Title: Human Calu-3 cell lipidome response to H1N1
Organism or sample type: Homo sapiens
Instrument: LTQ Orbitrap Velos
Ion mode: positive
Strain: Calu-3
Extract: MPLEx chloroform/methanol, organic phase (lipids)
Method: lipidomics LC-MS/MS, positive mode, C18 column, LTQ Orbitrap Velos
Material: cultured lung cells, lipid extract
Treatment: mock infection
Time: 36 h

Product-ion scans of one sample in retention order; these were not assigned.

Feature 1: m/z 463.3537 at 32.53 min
# M/Z | Int.
445.4182 | 0.19
318.6695 | 0.12
275.0112 | 0.15
263.8946 | 0.14
184.0730 | 1.00
160.8562 | 0.12
155.0097 | 0.17
133.0757 | 0.13
132.9466 | 0.14
124.9999 | 1.00

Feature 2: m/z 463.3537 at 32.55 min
# M/Z | Int.
457.3766 | 0.11
455.8309 | 0.05
453.8138 | 0.06
446.2921 | 0.99
445.2231 | 1.00
435.3379 | 0.06
431.4589 | 0.08
428.4273 | 0.06
427.4141 | 0.09
420.2350 | 0.05
417.4153 | 0.07
407.2950 | 0.24
405.7127 | 0.06
404.0421 | 0.08
403.2095 | 0.35
400.0982 | 0.07
378.0872 | 0.09
361.3611 | 0.08
357.2603 | 0.05
355.9909 | 0.07
351.0390 | 0.07
343.2582 | 0.08
332.2781 | 0.06
310.2381 | 0.14
269.3055 | 0.05
209.1481 | 0.07
184.1324 | 0.14
124.9873 | 0.09

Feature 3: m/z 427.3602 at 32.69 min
# M/Z | Int.
410.2278 | 0.03
409.2425 | 0.07
370.2187 | 0.01
369.3337 | 0.01
367.3686 | 0.04
315.2487 | 0.01
287.2053 | 0.28
269.1498 | 1.00
255.2008 | 0.01
251.1079 | 0.01
147.0944 | 0.01
141.1590 | 0.02
128.9612 | 0.10
111.0461 | 0.04

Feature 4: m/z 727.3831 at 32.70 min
# M/Z | Int.
684.0635 | 0.06
671.3407 | 0.37
669.2323 | 0.09
625.1968 | 0.06
615.2775 | 1.00
613.2684 | 0.09
565.7831 | 0.06
559.2141 | 0.29
543.4937 | 0.13
523.8190 | 0.05
513.0906 | 0.06
508.2094 | 0.06
507.9079 | 0.06
369.1760 | 0.11
311.2875 | 0.05
250.0048 | 0.05
249.9620 | 0.05
244.8868 | 0.05
221.9860 | 0.05
184.0738 | 0.21
151.8409 | 0.06
146.9813 | 0.12
101.0608 | 0.05
99.0042 | 0.06
91.9456 | 0.05

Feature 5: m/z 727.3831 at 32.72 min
# M/Z | Int.
710.3344 | 0.05
709.5303 | 0.21
708.5612 | 0.10
683.9443 | 0.05
671.3120 | 0.62
669.3909 | 0.08
668.5625 | 0.23
667.4834 | 1.00
664.2891 | 0.06
646.2456 | 0.04
628.5964 | 0.30
626.0222 | 0.04
615.3417 | 0.13
614.3137 | 0.06
613.5800 | 0.05
612.2239 | 0.08
592.3103 | 0.04
589.5065 | 0.04
581.6340 | 0.06
555.0384 | 0.04
543.5131 | 0.05
469.4550 | 0.04
460.4485 | 0.04
445.2055 | 0.06
428.8905 | 0.05
361.1755 | 0.05
304.1820 | 0.04
237.9857 | 0.04

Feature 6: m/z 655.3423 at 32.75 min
# M/Z | Int.
655.3422 | 1.00
449.1753 | 0.45
448.1726 | 0.42
447.1695 | 0.14
419.1642 | 0.06
418.1621 | 0.06
417.1574 | 0.04
403.2140 | 0.05
402.2115 | 0.04
393.1128 | 0.14
392.1097 | 0.17
391.1075 | 0.10
385.2044 | 0.09
384.2015 | 0.11
383.1987 | 0.04
362.1001 | 0.03
355.1938 | 0.15
354.1912 | 0.19
353.1873 | 0.12
325.1822 | 0.05
324.1801 | 0.07
323.1770 | 0.05
246.0971 | 0.06
245.0934 | 0.08
241.0629 | 0.03
189.0309 | 0.03
118.0134 | 0.03
117.0101 | 0.14

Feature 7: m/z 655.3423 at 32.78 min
# M/Z | Int.
637.0101 | 0.09
625.3679 | 0.08
599.4199 | 0.16
596.3856 | 0.03
595.2946 | 0.05
577.3004 | 0.03
568.5266 | 0.04
567.5540 | 0.03
515.1278 | 0.02
511.4531 | 0.02
449.9490 | 0.05
449.1560 | 1.00
448.2536 | 0.89
447.2894 | 0.41
419.2880 | 0.03
403.2472 | 0.04
402.3227 | 0.05
393.2531 | 0.20
392.2370 | 0.19
391.2197 | 0.07
385.2621 | 0.05
371.2904 | 0.04
369.0561 | 0.02
354.1700 | 0.07
353.0047 | 0.06
323.2082 | 0.03
299.1773 | 0.03
297.2148 | 0.03

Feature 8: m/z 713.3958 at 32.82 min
# M/Z | Int.
703.3539 | 0.23
696.7627 | 0.18
695.8964 | 0.40
695.2649 | 0.58
694.5869 | 1.00
690.2010 | 0.18
685.3846 | 0.16
682.8748 | 0.35
676.6318 | 0.37
658.6860 | 0.22
655.3284 | 0.34
654.3098 | 0.68
653.4644 | 0.79
652.2853 | 0.19
628.1937 | 0.24
617.0086 | 0.21
615.4656 | 0.29
593.7249 | 0.30
589.7324 | 0.20
561.3250 | 0.17
535.4919 | 0.17
534.6263 | 0.24
530.5092 | 0.19
527.5636 | 0.18
520.2336 | 0.18
494.9885 | 0.17
455.1971 | 0.18
415.1154 | 0.23

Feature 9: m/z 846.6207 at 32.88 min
# M/Z | Int.
830.8004 | 0.04
828.7048 | 0.39
825.3040 | 0.08
810.8604 | 0.11
805.4116 | 0.05
803.6320 | 0.07
800.5673 | 0.04
788.5477 | 0.05
787.5582 | 0.44
786.4563 | 0.06
761.3064 | 0.03
760.4094 | 0.04
759.5499 | 0.10
749.6147 | 0.05
748.5869 | 0.03
722.6763 | 0.04
693.7166 | 0.03
679.6680 | 0.03
663.5219 | 0.06
661.7299 | 1.00
610.3488 | 0.04
563.2848 | 0.05
522.5811 | 0.04
521.5728 | 0.04
506.4335 | 0.04
504.4461 | 0.03
298.9850 | 0.04
183.8972 | 0.05

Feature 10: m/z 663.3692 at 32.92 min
# M/Z | Int.
605.3141 | 1.00
566.9658 | 0.03
551.3275 | 0.21
527.2991 | 0.09
522.5686 | 0.03
495.2645 | 0.26
439.1982 | 0.04
407.0145 | 0.02
399.1458 | 0.07
334.3674 | 0.03
184.0729 | 0.22
153.1579 | 0.03
112.1433 | 0.02
109.1012 | 0.04
106.9575 | 0.03
97.1017 | 0.03
95.0853 | 0.05

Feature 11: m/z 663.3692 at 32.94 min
# M/Z | Int.
645.9235 | 0.25
644.7213 | 0.15
633.9514 | 0.06
627.4067 | 0.10
621.3760 | 0.21
620.3210 | 0.16
617.3260 | 0.11
607.3349 | 1.00
605.3470 | 0.40
603.4464 | 0.13
597.3036 | 0.09
592.3734 | 0.11
577.9066 | 0.09
575.3566 | 0.08
556.7237 | 0.08
551.4935 | 0.22
538.1946 | 0.07
535.0681 | 0.07
527.3199 | 0.66
519.8523 | 0.06
475.5043 | 0.08
452.4881 | 0.15
441.3139 | 0.12
438.0968 | 0.09
407.3795 | 0.09
267.2921 | 0.07
217.9097 | 0.07
207.9329 | 0.07

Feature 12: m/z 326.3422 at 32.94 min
# M/Z | Int.
326.3421 | 1.00
266.9888 | 0.04
266.0058 | 0.02
224.9772 | 0.01

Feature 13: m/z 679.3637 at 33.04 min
# M/Z | Int.
640.1744 | 0.05
632.6877 | 0.05
621.3071 | 0.14
586.4556 | 0.05
583.7987 | 0.06
561.1170 | 0.04
422.8179 | 0.05
406.8467 | 0.05
358.8826 | 0.04
328.6721 | 0.05
244.7810 | 0.05
204.2601 | 0.05
185.0758 | 0.11
184.0728 | 1.00
162.0986 | 0.06
149.9924 | 0.05
147.0735 | 0.05
125.1543 | 0.05
112.0737 | 0.05
97.0304 | 0.04
97.0285 | 0.04
90.0836 | 0.05

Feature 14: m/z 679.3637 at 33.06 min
# M/Z | Int.
662.5522 | 0.82
661.5676 | 1.00
660.7288 | 0.49
644.4329 | 0.24
643.2551 | 0.22
634.5070 | 0.15
623.3608 | 0.28
621.3755 | 0.60
618.9228 | 0.26
610.2385 | 0.21
594.5234 | 0.21
592.3727 | 0.19
591.2596 | 0.16
573.6960 | 0.16
567.5712 | 0.19
564.9921 | 0.20
550.3663 | 0.16
542.7896 | 0.26
532.5445 | 0.27
530.5071 | 0.20
505.5286 | 0.26
469.3832 | 0.16
468.2907 | 0.36
439.4223 | 0.15
437.3228 | 0.15
436.2796 | 0.15
311.0476 | 0.21
183.9873 | 0.18

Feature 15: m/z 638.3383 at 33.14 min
# M/Z | Int.
621.2717 | 0.02
620.4359 | 0.09
607.5031 | 0.02
602.0761 | 0.01
594.0941 | 0.02
583.1722 | 0.04
582.2868 | 1.00
581.2709 | 0.14
578.4708 | 0.02
552.9691 | 0.03
541.1340 | 0.01
538.4987 | 0.02
526.4573 | 0.01
525.2569 | 0.02
514.5258 | 0.01
485.2874 | 0.03
409.3150 | 0.01
372.4563 | 0.01
307.0257 | 0.01
294.1956 | 0.02

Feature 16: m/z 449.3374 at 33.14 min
# M/Z | Int.
432.2858 | 0.42
410.2814 | 0.35
407.3013 | 0.92
388.8537 | 0.33
374.6553 | 0.29
225.2049 | 0.30
211.2469 | 0.30
193.1012 | 1.00
184.0714 | 0.31
177.1298 | 0.28
159.8929 | 0.36
147.1485 | 0.36
135.0683 | 0.35
117.0696 | 0.57

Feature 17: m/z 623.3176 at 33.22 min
# M/Z | Int.
623.3170 | 1.00
567.2547 | 0.01
511.1911 | 0.01
435.1596 | 0.11
434.1574 | 0.12
433.1540 | 0.04
379.0971 | 0.01
378.0953 | 0.02
377.0914 | 0.01
322.0320 | 0.01
321.0291 | 0.01
296.1133 | 0.01
295.1094 | 0.01
244.9974 | 0.01
239.0475 | 0.01
190.1671 | 0.01
189.1638 | 0.01
148.1200 | 0.01
147.1168 | 0.02

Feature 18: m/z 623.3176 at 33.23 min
# M/Z | Int.
567.2911 | 1.00
566.3759 | 0.26
511.2232 | 0.33
510.2687 | 0.21
509.2491 | 0.03
455.1951 | 0.05
454.1628 | 0.04
435.1646 | 0.42
434.1828 | 0.43
433.2219 | 0.13
379.1572 | 0.04
378.1217 | 0.06
377.1019 | 0.04
353.2074 | 0.03
352.2615 | 0.03
337.1421 | 0.08
336.1609 | 0.09
335.1857 | 0.05
296.1406 | 0.02
280.0691 | 0.04
279.0465 | 0.04
273.1955 | 0.07
272.1736 | 0.09
271.2738 | 0.06
243.1508 | 0.04
242.1648 | 0.06
241.1499 | 0.04
216.0691 | 0.03

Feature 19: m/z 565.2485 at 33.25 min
# M/Z | Int.
510.1667 | 0.01
509.1657 | 1.00
453.1297 | 0.07
377.1613 | 0.02
335.1511 | 0.17
279.0790 | 0.05
271.1668 | 0.10
243.1873 | 0.01
241.1982 | 0.04
223.0652 | 0.01
215.0642 | 0.04

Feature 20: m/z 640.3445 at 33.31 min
# M/Z | Int.
624.3364 | 0.07
623.3414 | 1.00
605.4741 | 0.02
604.4119 | 0.04
602.0612 | 0.06
584.4111 | 0.09
583.7829 | 0.10
581.0619 | 0.03
555.0360 | 0.03
545.5201 | 0.01
520.1979 | 0.06
467.7122 | 0.07
434.3268 | 0.05
401.2693 | 0.04
398.2675 | 0.02
395.3533 | 0.04
286.1631 | 0.04
283.3106 | 0.08
282.1483 | 0.03
251.2757 | 0.02
193.0009 | 0.02

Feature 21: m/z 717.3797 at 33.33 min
# M/Z | Int.
700.3429 | 0.08
699.6418 | 0.29
688.3933 | 0.50
686.1716 | 0.29
673.9769 | 0.32
660.5118 | 0.57
659.2990 | 1.00
657.0078 | 0.33
643.5153 | 0.19
628.5344 | 0.44
619.7166 | 0.42
613.6825 | 0.26
522.3588 | 0.19
512.8930 | 0.35
487.3774 | 0.42
461.1216 | 0.14
383.1302 | 0.32
368.3588 | 0.10
341.1230 | 0.29
330.3801 | 0.15
285.7380 | 0.08
263.1587 | 0.14
223.0875 | 0.21

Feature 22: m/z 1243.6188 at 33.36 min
# M/Z | Int.
1243.6366 | 0.03
1225.4265 | 0.03
1202.9617 | 0.06
1166.7036 | 0.03
1098.3926 | 0.01
1036.7087 | 0.01
987.7460 | 0.06
971.8656 | 0.03
899.2596 | 0.03
780.6356 | 0.05
623.4570 | 0.57
622.3063 | 1.00
621.4029 | 0.48
509.0220 | 0.03
496.0675 | 0.03
380.1389 | 0.02

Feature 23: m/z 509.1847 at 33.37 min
# M/Z | Int.
453.8294 | 0.04
453.1218 | 1.00
397.1185 | 0.05
297.1134 | 0.02
279.0924 | 0.09
223.0252 | 0.13

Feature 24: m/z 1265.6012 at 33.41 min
# M/Z | Int.
1231.5771 | 0.01
1178.7057 | 0.01
953.5916 | 0.01
935.7583 | 0.01
646.3500 | 0.01
645.3441 | 0.58
644.3607 | 1.00
643.3215 | 0.53

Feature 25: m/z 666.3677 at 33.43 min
# M/Z | Int.
621.3096 | 1.00
565.2477 | 0.10
509.1850 | 0.43
453.1228 | 0.13
433.1536 | 0.11
397.0601 | 0.01
377.0910 | 0.02
335.1769 | 0.11
297.1235 | 0.01
279.1143 | 0.12
271.2054 | 0.08
243.1745 | 0.01
241.1950 | 0.01
223.0514 | 0.07
215.1427 | 0.04
213.1634 | 0.02
184.0732 | 0.01
159.0804 | 0.01
147.1167 | 0.01

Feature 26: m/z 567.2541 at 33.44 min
# M/Z | Int.
567.2535 | 1.00
565.2321 | 0.05
511.1908 | 0.65
510.1893 | 0.13
509.1630 | 0.09
455.1290 | 0.26
454.1219 | 0.13
453.0999 | 0.04
399.0655 | 0.06
379.0984 | 0.10
378.0951 | 0.13
337.1846 | 0.07
336.1820 | 0.06
281.1206 | 0.17
280.1176 | 0.21
279.1140 | 0.15
273.2129 | 0.14
272.2091 | 0.17
271.2060 | 0.16
225.0562 | 0.05
224.0551 | 0.24
223.0510 | 0.21
217.1493 | 0.05
216.1463 | 0.21
215.1422 | 0.16
193.0408 | 0.04
160.0836 | 0.05
159.0797 | 0.07

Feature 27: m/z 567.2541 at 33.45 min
# M/Z | Int.
511.1745 | 1.00
510.2415 | 0.29
509.2849 | 0.02
455.1999 | 0.06
454.2859 | 0.02
378.1548 | 0.02
337.1596 | 0.11
336.1590 | 0.06
335.3073 | 0.05
281.1204 | 0.02
280.1422 | 0.02
279.1082 | 0.02
273.1790 | 0.03
272.2484 | 0.04
271.3120 | 0.02
245.2225 | 0.01
244.1855 | 0.01
243.1464 | 0.02
242.1810 | 0.02
241.1679 | 0.02
217.1264 | 0.02
216.1627 | 0.02
215.1088 | 0.02

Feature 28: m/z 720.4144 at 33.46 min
# M/Z | Int.
702.4871 | 0.26
677.9803 | 0.40
660.2299 | 0.34
621.5999 | 0.65
563.5683 | 0.27
549.6165 | 0.30
515.0662 | 0.21
503.1541 | 0.45
482.3800 | 1.00
453.3693 | 0.23
437.2622 | 0.21
434.2456 | 0.41
401.1645 | 0.53
217.1004 | 0.36
184.0264 | 0.86

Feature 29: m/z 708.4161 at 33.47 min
# M/Z | Int.
621.3094 | 0.15
509.1819 | 0.05
453.1136 | 0.03
433.8267 | 0.03
405.7843 | 0.02
360.1609 | 0.02
355.3522 | 0.02
324.3229 | 0.02
315.2234 | 0.02
255.0511 | 0.02
185.0768 | 0.13
184.0732 | 1.00
177.0011 | 0.02
176.1089 | 0.02
138.9442 | 0.02
130.1063 | 0.02
124.9997 | 0.03
111.9373 | 0.02

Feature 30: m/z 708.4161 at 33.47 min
# M/Z | Int.
702.1881 | 0.67
695.0837 | 0.82
689.7314 | 0.32
683.3651 | 0.34
671.5505 | 0.29
649.3793 | 0.26
622.8639 | 0.23
621.5963 | 1.00
609.4564 | 0.49
573.6679 | 0.40
550.5232 | 0.24
530.5684 | 0.27
520.5813 | 0.40
501.5316 | 0.28
499.5062 | 0.98
464.8235 | 0.32
446.3676 | 0.27
429.2644 | 0.29
391.2778 | 0.27
389.1819 | 0.26
331.0794 | 0.24
313.3121 | 0.26
303.9027 | 0.33
301.2625 | 0.27
299.3449 | 0.26
206.0737 | 0.34
187.0064 | 0.29
177.1865 | 0.30
